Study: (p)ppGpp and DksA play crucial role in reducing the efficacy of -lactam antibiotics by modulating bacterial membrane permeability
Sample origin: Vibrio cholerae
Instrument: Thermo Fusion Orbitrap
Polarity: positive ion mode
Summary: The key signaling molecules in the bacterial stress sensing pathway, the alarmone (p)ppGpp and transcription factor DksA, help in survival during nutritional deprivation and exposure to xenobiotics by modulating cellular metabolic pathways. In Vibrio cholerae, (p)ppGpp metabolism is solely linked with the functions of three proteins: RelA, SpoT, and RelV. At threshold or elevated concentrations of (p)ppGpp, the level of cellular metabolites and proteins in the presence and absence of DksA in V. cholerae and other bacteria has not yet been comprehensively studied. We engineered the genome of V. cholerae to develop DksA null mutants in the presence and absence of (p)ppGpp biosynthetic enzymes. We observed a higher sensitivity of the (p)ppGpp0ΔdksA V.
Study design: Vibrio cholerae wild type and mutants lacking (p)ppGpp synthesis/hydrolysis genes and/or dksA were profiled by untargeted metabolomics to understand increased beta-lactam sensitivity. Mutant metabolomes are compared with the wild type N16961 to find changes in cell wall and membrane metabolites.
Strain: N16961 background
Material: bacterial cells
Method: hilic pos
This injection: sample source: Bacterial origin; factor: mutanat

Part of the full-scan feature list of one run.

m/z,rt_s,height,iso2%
188.071,283,4.2e4,-
735.994,283,4.0e4,-
754.926,283,3.9e4,-
732.000,283,3.8e4,-
756.923,283,3.4e4,-
752.929,283,3.1e4,-
737.991,283,2.4e4,-
544.512,283,2.0e4,-
758.920,283,2.0e4,-
750.932,283,1.9e4,-
730.002,283,1.8e4,-
528.538,283,1.2e4,-
678.400,283,1.0e4,-
217.118,283,1.0e4,-
761.879,283,9.6e3,-
604.468,283,8.2e3,-
708.351,283,7.1e3,-
285.083,283,7.1e3,-
255.243,283,7.0e3,-
490.548,283,6.8e3,-
768.307,283,6.4e3,-
994.100,283,6.3e3,-
781.847,283,6.3e3,-
243.053,283,6.2e3,-
757.885,283,6.1e3,-
992.102,283,5.9e3,-
770.304,283,4.9e3,-
444.405,283,4.7e3,-
364.342,283,4.6e3,-
159.092,285,4.0e4,-
562.483,285,1.3e4,-
144.066,285,1.2e4,-
676.403,285,9.6e3,-
136.105,285,5.8e3,-
612.182,285,4.9e3,-
219.076,285,4.9e3,-
606.465,285,4.8e3,-
281.009,285,4.4e3,-
162.076,287,4.3e4,-
208.014,287,1.8e4,-
248.781,287,1.1e4,-
170.854,287,9.6e3,-
218.092,287,8.8e3,-
616.407,287,7.0e3,-
192.040,287,6.0e3,-
338.342,287,5.8e3,-
324.053,289,3.4e4,-
166.123,289,1.1e4,-
482.559,289,1.0e4,-
679.738,289,6.7e3,-
553.369,289,6.2e3,-
372.319,289,5.7e3,-
976.128,289,5.4e3,-
556.491,289,5.3e3,-
243.060,289,5.3e3,-
511.194,289,5.2e3,-
538.163,289,4.8e3,-
382.670,289,4.4e3,-
433.943,290,2.4e4,-
264.755,290,2.1e4,-
94.065,290,1.9e4,-
527.879,290,1.4e4,-
529.876,290,1.4e4,-
167.118,290,1.1e4,-
605.147,290,1.0e4,-
621.780,290,8.9e3,-
564.481,290,7.5e3,-
382.011,290,7.2e3,-
677.741,290,6.3e3,-
601.812,290,6.2e3,-
423.007,290,6.0e3,-
693.715,290,6.0e3,-
222.796,290,5.7e3,-
978.126,290,5.3e3,-
359.156,290,4.3e3,-
306.081,292,4.8e4,-
543.853,292,1.4e4,-
435.941,292,1.1e4,-
603.809,292,1.0e4,-
619.783,292,1.0e4,-
547.847,292,9.9e3,-
323.052,292,8.4e3,-
417.969,292,8.3e3,-
182.118,292,8.1e3,-
531.873,292,7.9e3,-
460.962,292,7.4e3,-
276.155,292,7.0e3,-
617.785,292,6.8e3,-
283.091,292,6.4e3,-
372.659,292,6.0e3,-
314.092,292,5.3e3,-
306.300,292,4.9e3,-
366.892,292,4.6e3,-
865.565,292,4.4e3,-
883.460,292,4.3e3,-
395.988,294,3.3e4,-
397.985,294,1.6e4,-
471.918,294,7.2e3,-
219.027,294,6.9e3,-
298.726,294,6.0e3,-
